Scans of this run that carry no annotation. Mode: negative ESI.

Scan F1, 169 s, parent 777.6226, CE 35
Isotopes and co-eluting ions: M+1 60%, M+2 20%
mass/charge	Abund
118.0047	1
232.0453	2
237.8103	2
278.7913	2
323.9532	2
331.2624	100
339.3546	2
496.2726	2
671.5282	3

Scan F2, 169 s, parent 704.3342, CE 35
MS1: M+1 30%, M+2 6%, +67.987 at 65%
mass/charge	Abund
98.1007	3
112.9857	100
180.9733	11
283.2644	6
331.9585	3
368.9109	3

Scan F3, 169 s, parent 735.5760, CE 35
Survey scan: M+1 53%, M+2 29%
mass/charge	Abund
127.1462	5
240.7303	7
251.7184	5
257.1949	6
283.0305	8
322.7585	7
331.2625	100
331.8691	7
473.5250	6
671.5255	16
689.4937	8

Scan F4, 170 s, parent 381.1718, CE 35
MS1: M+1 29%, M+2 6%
mass/charge	Abund
84.9380	5
99.9251	18
100.9329	13
115.9199	5
116.9278	64
181.7941	2
318.8961	2
337.1827	4
339.1614	2
351.1604	3
369.1737	2
381.1722	100

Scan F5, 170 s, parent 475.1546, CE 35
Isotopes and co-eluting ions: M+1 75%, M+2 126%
mass/charge	Abund
133.9501	5
165.0546	11
221.8664	17
279.3257	5
300.7174	4
431.1906	6
475.1557	100

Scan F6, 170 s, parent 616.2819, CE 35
mass/charge	Abund
140.8460	2
191.2066	2
196.0369	3
278.1119	2
281.2476	4
282.2505	5
283.2629	34
284.2576	1
294.0166	1
375.2377	16
393.2513	1
412.2069	3
462.2852	11
477.6640	2
480.2972	100
494.3879	2
498.3076	2
536.3015	3
537.1321	1
548.2944	9
552.3345	5
554.3139	9
570.3451	71
570.3959	3

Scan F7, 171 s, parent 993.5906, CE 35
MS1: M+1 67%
mass/charge	Abund
121.1517	10
140.1396	13
181.1942	16
204.0941	15
227.2112	18
395.2417	100
446.8947	22
783.7377	19
961.8012	18
981.7564	20

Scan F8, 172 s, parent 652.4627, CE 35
mass/charge	Abund
125.0966	36
138.9099	12
148.9568	12
174.9302	12
182.1538	11
187.0965	17
255.2317	15
264.2141	13
281.2474	100
314.3822	13
349.2348	52
392.4350	11
463.0161	14
499.3631	14
585.4838	45
607.4589	25

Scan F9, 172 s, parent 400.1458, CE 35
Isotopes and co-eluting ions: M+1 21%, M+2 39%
mass/charge	Abund
80.9920	5
85.0176	5
99.9252	15
118.8990	19
134.8939	6
304.6660	6
324.2631	5
339.0726	5
344.7180	5
364.1700	20
385.3378	6
400.1462	100

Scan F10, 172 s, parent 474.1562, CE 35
mass/charge	Abund
220.8677	15
241.2159	5
261.1694	4
467.8359	4
474.1566	100

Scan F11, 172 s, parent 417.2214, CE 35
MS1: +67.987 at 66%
mass/charge	Abund
68.9650	10
69.0031	10
71.9925	10
91.0226	10
104.9971	10
112.9850	29
281.2472	100
349.2347	93
385.4018	11

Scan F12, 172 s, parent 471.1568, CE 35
mass/charge	Abund
84.8842	5
102.0554	13
136.0728	6
139.0063	10
171.9321	5
217.8682	16
361.8008	5
407.3451	8
425.3546	11
450.1919	6
471.1572	100

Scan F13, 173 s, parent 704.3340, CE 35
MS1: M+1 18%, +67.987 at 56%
mass/charge	Abund
84.0580	6
110.0408	6
112.9857	100
152.1257	5
153.8817	5
180.9731	11
197.0746	6
345.4195	6
437.4630	7
513.5941	6
592.6243	6
653.8932	7
658.4939	17
685.3174	7

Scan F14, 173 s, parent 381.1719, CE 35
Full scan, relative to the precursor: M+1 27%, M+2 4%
mass/charge	Abund
84.9380	6
99.9251	14
100.9329	10
115.9199	6
116.9277	45
127.9562	1
319.1714	2
337.1824	3
351.1612	1
363.1618	1
369.1716	2
381.1720	100

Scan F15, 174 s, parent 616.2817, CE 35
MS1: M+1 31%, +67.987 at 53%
mass/charge	Abund
112.9852	2
173.0956	2
174.9552	3
196.0374	5
258.8843	1
281.2470	7
282.2508	7
283.2630	67
325.2029	2
375.2377	13
378.2333	2
412.2083	6
447.2415	2
462.2843	10
480.2991	100
498.3054	2
510.0011	2
548.2949	19
552.3345	3
554.3137	7
570.3452	50

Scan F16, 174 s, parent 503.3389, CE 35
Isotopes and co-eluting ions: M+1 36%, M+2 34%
mass/charge	Abund
79.9568	4
104.9779	3
162.0677	10
180.0770	3
221.0842	100
222.8899	4
261.2269	5
459.3827	11

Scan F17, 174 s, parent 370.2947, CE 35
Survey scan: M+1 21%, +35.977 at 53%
mass/charge	Abund
68.8943	41
69.0716	37
94.0794	41
113.1173	41
134.1116	43
167.1339	46
258.0581	43
351.1166	53
370.2959	100

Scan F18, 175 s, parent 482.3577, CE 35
mass/charge	Abund
78.9584	6
106.9333	4
107.0747	5
163.9764	4
172.1083	11
196.0370	11
198.0409	6
198.1239	6
251.2564	4
283.2629	53
284.2489	8
284.2662	63
285.2693	100
322.7804	5
341.1075	4
359.1676	6
418.3395	5
436.3525	52

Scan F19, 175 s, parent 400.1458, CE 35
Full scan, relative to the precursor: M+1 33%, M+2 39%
mass/charge	Abund
85.8867	5
99.1213	4
99.9252	17
106.9645	5
110.9494	5
110.9541	5
118.8990	24
119.9067	5
135.9017	6
150.8340	5
161.1377	4
200.9299	4
267.2378	5
285.9078	4
298.2993	4
364.1702	21
400.1462	100

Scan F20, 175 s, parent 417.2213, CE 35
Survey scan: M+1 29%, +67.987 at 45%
mass/charge	Abund
112.9850	29
281.2471	100
349.2346	57
375.7999	10

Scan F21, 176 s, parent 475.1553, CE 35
mass/charge	Abund
182.8718	4
186.9287	9
217.9047	4
221.8662	15
254.9153	8
292.0022	4
322.9040	6
475.1558	100

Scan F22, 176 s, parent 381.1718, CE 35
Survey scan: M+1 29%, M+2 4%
mass/charge	Abund
84.9380	4
99.9251	13
100.9329	7
115.9199	5
116.9278	38
251.2367	1
319.1722	1
337.1827	3
351.1602	1
363.1620	2
369.1722	2
381.1719	100

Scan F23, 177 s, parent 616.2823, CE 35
mass/charge	Abund
78.9871	2
243.9689	2
281.2471	10
282.2507	9
283.2628	16
301.8290	2
307.2619	3
375.2376	14
412.2078	5
462.2841	9
480.2961	100
548.2969	5
552.3337	3
554.3139	9
570.3452	73

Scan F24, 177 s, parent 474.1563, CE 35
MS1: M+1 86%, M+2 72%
mass/charge	Abund
103.0099	5
112.0432	5
220.8676	11
241.2161	16
305.9365	5
358.0866	5
451.9362	5
474.1565	100

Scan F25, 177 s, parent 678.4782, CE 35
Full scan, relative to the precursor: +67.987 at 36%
mass/charge	Abund
89.9331	33
120.1617	37
125.0966	64
176.0001	32
239.7762	31
281.2474	98
297.8431	37
335.7790	34
356.2858	38
489.2910	36
633.4756	100

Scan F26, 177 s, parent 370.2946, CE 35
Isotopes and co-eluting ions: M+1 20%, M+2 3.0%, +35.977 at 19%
mass/charge	Abund
197.9789	61
217.1655	58
217.1780	55
248.8998	62
370.2955	100

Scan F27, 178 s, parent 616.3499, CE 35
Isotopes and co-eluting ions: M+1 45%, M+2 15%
mass/charge	Abund
101.9428	10
104.9682	9
105.9762	11
116.1214	9
397.0244	12
464.2862	14
480.2942	38
481.2962	16
482.2970	71
563.4918	12
572.3458	100

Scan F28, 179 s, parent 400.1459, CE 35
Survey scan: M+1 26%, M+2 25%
mass/charge	Abund
99.9252	23
114.8420	14
118.8991	32
137.9653	16
238.2068	15
312.9832	20
385.4553	18
400.1461	100

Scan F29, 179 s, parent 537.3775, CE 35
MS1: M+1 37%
mass/charge	Abund
72.9925	100
102.9090	11
112.9849	26
122.9377	13
223.0966	16
248.9588	15
281.2477	14
316.6769	13
359.0964	24
395.8640	12
456.7438	18
491.1909	26
537.3777	82

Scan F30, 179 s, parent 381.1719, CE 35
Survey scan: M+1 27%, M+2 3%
mass/charge	Abund
84.9381	4
98.0105	1
99.9251	16
100.9329	8
108.0263	1
115.9200	6
116.9277	45
132.1243	1
176.8994	2
244.8863	2
260.8726	1
319.1711	1
337.1818	4
351.1611	1
363.1604	2
369.1721	2
381.1718	100

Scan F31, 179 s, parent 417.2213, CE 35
mass/charge	Abund
84.0084	100
101.0608	62
242.2628	69
281.2463	89

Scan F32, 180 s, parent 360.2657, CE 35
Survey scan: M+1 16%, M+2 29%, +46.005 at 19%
mass/charge	Abund
65.0695	11
85.3473	11
98.6429	11
105.0146	10
117.3391	13
130.1498	9
173.4050	100
185.4598	10
213.3970	13

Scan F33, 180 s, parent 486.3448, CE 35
mass/charge	Abund
94.0684	63
94.9280	53
142.0644	48
149.0601	100
177.0548	70
204.0542	56
207.1863	57
226.1812	56
281.1034	58
400.3332	90
439.7368	59

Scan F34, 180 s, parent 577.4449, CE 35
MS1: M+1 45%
mass/charge	Abund
104.9639	3
104.9909	4
112.0158	3
142.8154	5
176.0679	4
183.1382	33
186.9657	4
187.9033	4
219.1743	12
263.1645	14
307.2625	4
311.1944	4
323.0166	4
393.2991	10
481.9962	4
577.4453	100

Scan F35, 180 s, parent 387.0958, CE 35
mass/charge	Abund
91.0494	35
104.9868	36
174.1087	35
182.0148	38
183.1682	34
305.2273	36
341.1957	100

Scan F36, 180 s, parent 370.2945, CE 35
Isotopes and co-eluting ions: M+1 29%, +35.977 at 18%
mass/charge	Abund
112.9850	100
121.9064	77
198.2197	81
298.0933	82

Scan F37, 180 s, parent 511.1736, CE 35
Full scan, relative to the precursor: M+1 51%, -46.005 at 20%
mass/charge	Abund
97.9965	6
102.9562	16
112.9851	13
184.8212	6
222.1081	6
222.8673	6
225.9988	13
228.0139	16
238.9304	15
260.8817	9
297.1211	6
315.0609	25
333.0717	100
358.9832	6
412.9534	6
423.3890	6
465.1686	64
488.0829	6

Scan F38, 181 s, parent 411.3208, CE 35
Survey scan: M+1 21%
mass/charge	Abund
78.9182	77
109.0431	70
165.8847	74
274.9387	85
277.9648	92
381.1954	100

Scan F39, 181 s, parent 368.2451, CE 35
mass/charge	Abund
106.1234	7
156.9978	15
181.0338	9
183.0497	9
199.0445	26
224.0761	75
226.0194	9
236.9444	6
238.0554	7
239.2090	6
251.9985	14
268.0653	26
278.9819	7
296.0966	66
324.0916	100
335.1287	7

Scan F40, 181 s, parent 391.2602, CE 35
mass/charge	Abund
69.8985	6
114.0081	5
142.0480	5
169.0305	5
186.9285	100
186.9379	16
232.9996	6
254.8553	10
254.9158	60
283.1560	6
307.2596	6
322.8428	8
322.9042	6

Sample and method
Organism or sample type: Homo sapiens
MS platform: Obitrap ID-X Tribrid
Method: HILIC, negative ESI, metabolomics
Time: 2-10 days (fresh, pre-placement)
Decomposition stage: Fresh
Material: tibial bone
Clinical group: deceased body donor
Data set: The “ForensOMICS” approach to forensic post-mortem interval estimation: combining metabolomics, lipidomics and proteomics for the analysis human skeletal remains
